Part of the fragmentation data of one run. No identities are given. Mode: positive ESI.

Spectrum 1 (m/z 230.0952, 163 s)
peak_mz	61.011	62.018	79.021	97.008	123.008	138.951	139.017	150.950	152.946	157.012	168.962	179.954	181.010	190.969	199.024	200.093	201.020	201.094
RA	22	23	34	17	17	19	33	19	17	24	38	32	37	28	24	100	24	28

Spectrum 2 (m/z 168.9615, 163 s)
peak_mz	90.006	91.985	99.011	100.001	101.000	101.998	107.959	108.017	109.016	110.011	116.964	127.010	131.009	134.974	138.018	138.991	139.016	143.980
RA	8	9	10	16	8	6	8	100	15	6	6	11	5	11	48	5	12	9

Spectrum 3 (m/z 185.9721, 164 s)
peak_mz	46.995	114.986	115.984	116.909	123.992	124.990	125.969	134.920	134.975	143.980	144.988	145.986	148.007	152.931	154.993	155.991	164.977	168.962
RA	19	30	20	21	100	56	18	28	28	24	46	70	25	16	32	24	16	18

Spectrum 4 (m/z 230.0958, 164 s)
peak_mz	79.021	90.949	95.010	120.941	121.010	132.988	139.018	146.978	150.952	154.908	157.011	168.962	179.954	199.021	200.094	201.018	201.093	208.977
RA	14	9	15	15	10	9	22	9	17	14	15	20	12	19	100	22	18	20

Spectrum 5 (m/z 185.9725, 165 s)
peak_mz	46.995	90.948	107.959	114.986	115.985	116.909	123.992	124.990	134.920	134.975	143.980	144.988	145.986	148.007	152.930	154.993	155.991	168.962
RA	11	14	11	27	18	12	100	51	19	23	19	34	65	20	20	29	13	16

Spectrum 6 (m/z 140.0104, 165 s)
peak_mz	44.979	46.994	61.012	62.991	63.997	78.997	79.022	97.008	98.028	99.003	101.005	107.001	109.013	110.009	115.004	119.014	125.010	129.008
RA	52	24	16	34	28	18	38	100	14	23	26	17	54	78	17	37	17	22

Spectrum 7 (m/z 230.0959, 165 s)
peak_mz	62.018	79.021	91.054	97.009	123.008	125.970	134.973	136.955	139.019	154.906	157.009	168.924	168.961	199.005	200.095	201.019	209.100	212.103
RA	17	43	20	32	22	25	26	18	55	25	19	20	29	18	100	24	22	17

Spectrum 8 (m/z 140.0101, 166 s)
peak_mz	44.979	46.994	63.997	79.021	95.009	95.999	97.008	98.974	99.005	101.003	107.001	110.009	116.006	118.015	119.014	124.964	125.011	129.008
RA	19	46	22	36	40	15	100	15	26	20	17	70	16	28	39	24	20	18

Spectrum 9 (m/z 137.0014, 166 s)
peak_mz	46.996	62.991	79.021	86.004	86.994	95.009	96.001	99.004	104.014	107.002	108.017	116.005	118.001	118.025	125.010	129.007	134.921	134.974
RA	10	8	7	41	25	100	7	7	19	7	12	48	14	8	33	16	12	9

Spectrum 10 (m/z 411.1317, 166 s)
peak_mz	61.011	134.956	146.974	150.950	152.967	168.962	196.917	255.105	271.098	291.126	309.135	333.117	351.128	352.131	353.130	374.142
RA	5	27	4	8	28	10	6	5	8	7	7	26	100	13	12	8

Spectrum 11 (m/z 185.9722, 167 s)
peak_mz	90.948	108.959	114.986	116.909	116.964	123.992	124.990	127.010	134.920	134.975	143.981	144.988	145.986	148.007	152.930	154.993	155.991	164.977
RA	12	14	32	14	12	100	58	15	22	15	21	45	72	22	13	32	14	17

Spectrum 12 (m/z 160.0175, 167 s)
peak_mz	46.995	48.990	61.010	63.007	63.998	65.994	79.021	80.025	81.017	97.008	101.054	130.017	157.011
RA	19	7	5	4	12	27	77	6	100	31	11	33	14

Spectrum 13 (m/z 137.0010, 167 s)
peak_mz	58.065	62.989	86.003	86.994	90.949	95.009	95.999	102.014	104.014	107.000	108.016	116.005	120.003	125.010	125.961	129.006	131.975	134.921
RA	9	9	39	12	10	100	22	7	32	11	27	29	6	20	9	23	6	8

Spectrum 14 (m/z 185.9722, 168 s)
peak_mz	46.995	106.979	108.958	114.986	115.984	123.991	124.990	127.010	134.920	134.975	143.980	144.988	145.986	148.007	152.931	154.992	164.977	168.962
RA	13	13	13	26	19	100	56	15	21	17	12	54	62	12	15	29	15	20

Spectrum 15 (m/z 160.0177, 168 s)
peak_mz	44.979	46.995	48.991	63.998	65.993	79.021	81.017	97.007	101.054	130.016	137.027	139.019	140.979	157.011
RA	6	5	8	27	22	81	100	15	6	30	4	5	5	14

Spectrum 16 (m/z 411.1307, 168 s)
peak_mz	134.956	152.966	168.960	196.917	271.098	291.127	333.118	335.166	351.128	352.130	374.142
RA	26	14	9	7	6	7	25	5	100	12	10

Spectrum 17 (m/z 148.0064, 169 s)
peak_mz	45.987	46.995	62.018	62.989	68.952	106.980	107.958	108.016	108.958	114.986	116.910	116.965	123.992	124.989	125.961	134.920	134.975	143.980
RA	19	25	16	15	13	24	18	14	23	27	17	36	100	25	15	25	39	46

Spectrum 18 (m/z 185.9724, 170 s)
peak_mz	108.958	114.986	115.985	123.991	124.990	127.011	134.919	134.975	143.980	144.988	145.986	148.007	152.931	153.992	154.992	157.990	164.976	168.962
RA	18	36	23	100	60	16	18	26	30	46	84	26	20	14	33	14	20	17

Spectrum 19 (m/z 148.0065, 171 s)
peak_mz	44.979	46.995	62.019	62.990	68.951	90.948	106.979	107.960	108.959	114.985	116.910	116.967	123.991	124.989	126.968	134.919	134.976	143.980
RA	14	27	13	17	22	19	17	15	35	19	22	21	100	14	22	66	28	30

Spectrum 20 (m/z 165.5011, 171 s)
peak_mz	62.018	62.990	79.021	86.060	90.947	108.016	108.958	114.987	116.909	122.993	123.991	124.990	127.987	134.920	147.006	150.949	152.930
RA	7	6	5	5	5	6	14	11	7	12	100	7	6	12	5	5	9

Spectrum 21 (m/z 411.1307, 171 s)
peak_mz	126.983	134.956	152.966	186.936	197.061	231.063	253.086	269.081	271.098	273.114	291.126	333.117	334.121	335.163	351.127	352.129	353.130	374.142
RA	5	26	25	5	5	5	6	5	10	5	7	36	8	7	100	24	5	5

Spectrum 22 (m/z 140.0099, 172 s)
peak_mz	45.987	46.995	61.010	79.020	81.017	95.009	97.007	98.028	98.975	99.003	101.007	101.994	104.013	109.012	110.008	111.036	115.004	118.016
RA	30	33	17	100	13	42	53	28	13	51	15	31	18	35	74	23	14	13

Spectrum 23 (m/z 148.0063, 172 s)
peak_mz	62.990	68.953	90.949	106.925	106.979	108.958	116.909	123.991	124.988	125.986	127.011	127.989	134.920	134.975	134.995	135.970	138.017	143.980
RA	21	19	12	13	20	44	26	100	17	14	21	16	37	19	11	20	14	39

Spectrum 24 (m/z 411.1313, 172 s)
peak_mz	61.010	134.956	150.950	151.020	152.966	166.000	168.963	181.087	253.088	333.118	334.123	335.166	349.135	351.127	352.130	353.125	371.020	374.145
RA	6	26	8	5	22	5	6	6	5	29	7	7	5	100	14	6	8	12

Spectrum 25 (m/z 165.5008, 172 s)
peak_mz	46.995	79.021	86.061	87.056	90.948	106.978	108.958	114.986	115.984	116.910	122.993	123.991	131.000	132.997	134.919	136.000	150.950	152.929
RA	12	11	9	8	8	7	21	25	13	8	15	100	8	8	23	8	8	20

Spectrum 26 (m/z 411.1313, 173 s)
peak_mz	61.011	134.956	135.958	152.967	168.961	173.077	207.085	255.105	269.082	271.097	291.125	333.118	334.116	335.164	351.129	352.130	353.125	374.146
RA	10	36	15	39	13	6	6	8	10	16	15	44	9	10	100	22	14	11

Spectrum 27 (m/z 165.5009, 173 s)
peak_mz	46.995	62.018	86.061	90.948	105.981	106.979	108.958	114.986	116.909	122.994	123.992	124.990	131.000	132.997	134.920	136.001	144.987	152.930
RA	7	12	9	6	14	8	13	40	5	14	100	14	8	5	18	8	15	13

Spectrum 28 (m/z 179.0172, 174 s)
peak_mz	101.003	110.008	116.005	119.013	125.011	128.030	132.999	140.011	141.008	153.014	159.008
RA	100	10	6	6	7	5	4	51	9	4	10

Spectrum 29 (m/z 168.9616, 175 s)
peak_mz	90.006	100.001	100.998	101.999	108.017	109.014	110.011	115.024	127.010	131.006	134.974	134.996	138.018	139.017	143.980	152.930	153.939	168.963
RA	9	21	7	8	100	13	7	8	9	12	7	7	36	13	14	9	8	12

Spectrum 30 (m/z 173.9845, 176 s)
peak_mz	79.021	86.003	90.948	95.009	99.004	104.015	107.001	108.958	116.005	123.991	125.011	132.958	137.002	144.988	146.007	150.969	168.962	168.979
RA	14	23	15	25	18	12	39	28	100	17	76	16	17	17	65	16	11	21

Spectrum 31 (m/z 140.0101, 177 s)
peak_mz	44.980	45.987	46.994	61.011	61.040	62.990	63.997	77.005	78.997	79.021	95.009	97.007	99.003	101.004	110.008	110.986	111.009	124.965
RA	25	32	44	22	22	15	42	15	16	100	74	59	34	16	55	17	20	27

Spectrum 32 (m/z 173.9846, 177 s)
peak_mz	86.003	90.948	95.010	95.998	104.015	105.982	107.001	108.957	116.005	123.991	125.011	132.019	132.960	134.920	140.998	146.008	150.968	168.963
RA	25	22	41	12	13	18	23	10	100	43	63	12	10	11	10	97	10	12

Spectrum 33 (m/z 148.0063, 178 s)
peak_mz	44.979	46.995	62.020	68.953	90.948	106.980	108.003	108.959	114.986	116.910	117.975	117.988	123.991	125.970	127.987	134.921	134.972	143.980
RA	25	62	27	49	35	22	19	42	36	28	20	25	100	20	25	54	27	54

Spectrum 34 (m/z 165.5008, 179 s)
peak_mz	46.995	62.019	79.021	81.017	85.059	87.055	90.948	105.981	108.959	114.986	115.984	123.992	124.990	133.997	134.920	136.000	147.006	152.931
RA	7	8	15	6	12	7	6	5	11	20	10	100	6	8	10	6	5	14

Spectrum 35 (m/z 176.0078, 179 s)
peak_mz	86.004	95.009	97.995	104.015	107.000	108.994	116.005	117.003	120.001	123.013	123.991	125.011	129.007	137.002	139.011	146.007	147.005	155.012
RA	26	62	8	7	24	5	100	12	11	5	5	50	8	8	6	68	12	5

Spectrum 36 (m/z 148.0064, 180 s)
peak_mz	44.979	55.935	62.019	62.990	90.948	108.958	114.986	116.909	117.989	123.991	124.974	124.991	126.014	127.010	127.989	134.920	134.995	143.980
RA	17	22	45	49	49	89	21	23	26	92	18	40	16	77	43	100	26	47

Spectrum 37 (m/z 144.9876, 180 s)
peak_mz	45.987	46.995	62.019	62.990	88.968	90.948	106.979	108.958	114.986	115.976	116.909	116.981	122.994	123.991	124.989	125.985	127.987	134.920
RA	10	30	25	10	9	23	12	18	19	17	15	11	9	100	12	8	20	57

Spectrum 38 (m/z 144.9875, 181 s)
peak_mz	44.980	45.988	46.995	55.934	62.019	88.969	90.948	105.981	106.979	108.958	114.986	116.909	122.994	123.992	124.989	125.962	127.987	134.920
RA	9	7	21	6	33	6	22	8	16	12	14	16	8	100	17	7	14	41

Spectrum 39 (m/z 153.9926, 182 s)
peak_mz	44.980	46.995	48.993	62.018	63.998	68.951	79.021	90.946	97.039	108.959	120.940	124.986	126.971	133.005	133.996	134.974	141.923	150.974
RA	10	16	9	12	9	11	100	9	8	13	9	10	9	9	20	9	12	10

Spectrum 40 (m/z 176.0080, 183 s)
peak_mz	86.003	95.009	95.999	97.995	104.014	107.000	107.997	116.005	117.002	118.001	123.013	123.991	125.011	126.009	129.007	137.002	146.007	147.005
RA	22	40	11	11	21	29	4	100	7	8	11	8	58	4	7	15	64	9

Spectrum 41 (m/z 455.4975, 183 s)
peak_mz	137.924	152.947	155.934	170.957	188.968	247.933	311.949	331.951	373.962	376.986	385.991	386.994	395.996	396.998	397.999	407.002	416.490	425.495
RA	20	74	23	100	19	21	8	9	9	8	9	15	16	8	10	11	21	8

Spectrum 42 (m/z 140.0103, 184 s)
peak_mz	44.979	45.987	47.002	61.011	61.040	62.019	62.990	63.997	72.955	79.021	97.007	99.003	101.003	102.013	109.015	110.009	117.015	118.002
RA	40	25	27	25	21	37	66	100	21	59	69	55	50	22	40	90	36	25

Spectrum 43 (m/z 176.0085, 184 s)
peak_mz	76.999	86.004	86.993	95.009	97.995	104.014	107.000	116.005	118.001	120.002	123.991	125.011	126.009	129.005	137.002	146.007	147.005
RA	6	15	8	47	11	13	22	100	6	4	6	52	7	11	17	75	15

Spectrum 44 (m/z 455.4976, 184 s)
peak_mz	137.924	150.952	152.947	155.934	170.957	172.957	188.969	212.913	244.925	245.937	247.931	373.964	385.992	386.989	395.995	407.003	416.491	425.495
RA	26	11	58	17	100	6	25	7	7	9	11	8	11	7	15	8	12	12

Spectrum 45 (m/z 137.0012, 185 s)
peak_mz	62.989	77.988	79.021	86.003	86.994	90.947	91.974	95.009	104.014	108.017	108.958	116.006	123.991	125.009	125.961	126.968	129.008	134.918
RA	20	18	24	19	23	18	11	100	47	35	22	83	28	25	13	15	23	22

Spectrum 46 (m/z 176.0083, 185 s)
peak_mz	76.998	86.004	86.993	95.009	95.999	97.995	104.014	107.000	107.997	116.005	117.002	123.991	125.010	126.008	129.006	137.002	146.007	147.005
RA	5	19	9	53	9	12	18	34	6	100	10	5	44	9	6	6	61	5

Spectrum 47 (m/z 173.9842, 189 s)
peak_mz	63.998	79.021	90.904	95.009	97.995	98.060	107.000	108.959	116.005	123.991	125.011	132.959	142.954	146.007	150.969	167.952	168.962	168.981
RA	20	87	15	60	16	83	17	19	100	28	74	31	28	78	52	18	15	23

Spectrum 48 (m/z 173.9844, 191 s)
peak_mz	79.021	86.004	90.948	95.009	108.959	114.987	116.005	122.994	123.991	125.011	132.959	134.920	137.001	146.007	148.972	150.969	168.962	168.980
RA	21	22	23	42	23	24	89	15	100	25	30	18	15	55	19	53	30	20

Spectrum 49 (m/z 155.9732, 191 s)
peak_mz	44.980	45.987	46.995	61.011	62.019	63.998	79.022	90.948	108.958	132.959	142.954	150.969
RA	8	7	53	19	7	86	100	7	8	8	5	16

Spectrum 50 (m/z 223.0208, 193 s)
peak_mz	97.008	107.959	116.965	121.008	123.992	134.920	134.975	143.981	144.988	145.008	145.985	153.994	154.993	155.971	163.018	164.976	181.029	223.021
RA	25	15	13	13	54	23	22	29	100	15	25	30	22	15	19	41	53	19

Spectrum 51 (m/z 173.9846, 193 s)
peak_mz	86.004	88.968	90.947	95.009	98.061	108.959	114.986	116.005	123.991	125.011	126.968	129.007	132.958	134.921	144.988	146.008	150.969	168.963
RA	18	19	19	43	17	25	25	83	76	100	18	14	20	16	15	72	40	18

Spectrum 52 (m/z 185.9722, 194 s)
peak_mz	106.979	107.959	114.986	115.984	116.964	123.991	124.990	125.968	134.920	134.974	143.980	144.987	145.986	148.006	154.993	164.977	168.962	181.029
RA	17	24	26	21	19	100	66	14	23	32	23	53	77	15	41	18	21	22

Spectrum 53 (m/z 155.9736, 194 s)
peak_mz	44.980	45.987	46.995	61.011	62.019	62.990	63.998	79.022	90.948	108.958	132.958	150.969
RA	7	5	36	17	6	5	75	100	7	7	6	22

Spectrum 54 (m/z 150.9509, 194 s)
peak_mz	46.995	61.010	68.952	74.061	79.021	90.948	102.930	102.999	105.918	108.018	108.959	113.979	127.009	131.975	135.928	136.995	138.951	150.953
RA	26	20	34	30	40	48	35	18	20	42	100	24	17	24	22	47	31	26

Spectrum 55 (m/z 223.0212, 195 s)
peak_mz	97.009	114.987	116.964	123.992	124.990	134.919	134.975	143.981	144.988	145.986	152.930	153.993	154.992	155.971	164.977	168.961	173.983	181.030
RA	10	14	9	49	8	12	10	11	100	18	10	21	21	10	23	8	8	37

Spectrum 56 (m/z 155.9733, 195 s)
peak_mz	46.995	61.011	63.998	79.021	108.958	132.958	150.969
RA	18	13	39	100	5	5	18

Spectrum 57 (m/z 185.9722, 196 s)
peak_mz	90.948	97.008	107.959	114.986	116.909	116.964	123.991	124.990	125.970	134.920	134.975	143.980	144.988	145.986	152.930	154.993	164.976	181.029
RA	15	13	14	21	17	13	100	52	12	21	21	34	43	64	13	27	17	12

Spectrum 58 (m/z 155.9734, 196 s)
peak_mz	44.980	45.987	46.995	61.011	62.019	62.990	63.998	79.022	90.948	108.958	132.958	142.954	150.969
RA	5	5	35	14	5	5	73	100	11	12	10	6	25

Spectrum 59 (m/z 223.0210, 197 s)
peak_mz	97.008	114.986	116.910	116.965	123.992	134.920	134.974	144.988	145.987	152.931	153.993	154.993	155.972	163.018	164.976	168.963	181.029	223.022
RA	13	17	10	9	44	18	12	100	20	11	24	25	15	11	20	8	21	10

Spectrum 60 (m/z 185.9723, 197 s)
peak_mz	62.018	107.959	114.986	115.985	123.992	124.990	134.920	134.975	143.980	144.988	145.986	148.007	152.930	154.992	155.991	164.976	168.961	181.029
RA	17	13	18	14	100	59	19	41	41	49	71	16	16	43	14	21	21	24

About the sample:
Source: Stereospermum acuminatissimum
Study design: Dereplication of iridoid-type compounds in an extract of Stereospermum acuminatissimum using GNPS molecular networking.
Data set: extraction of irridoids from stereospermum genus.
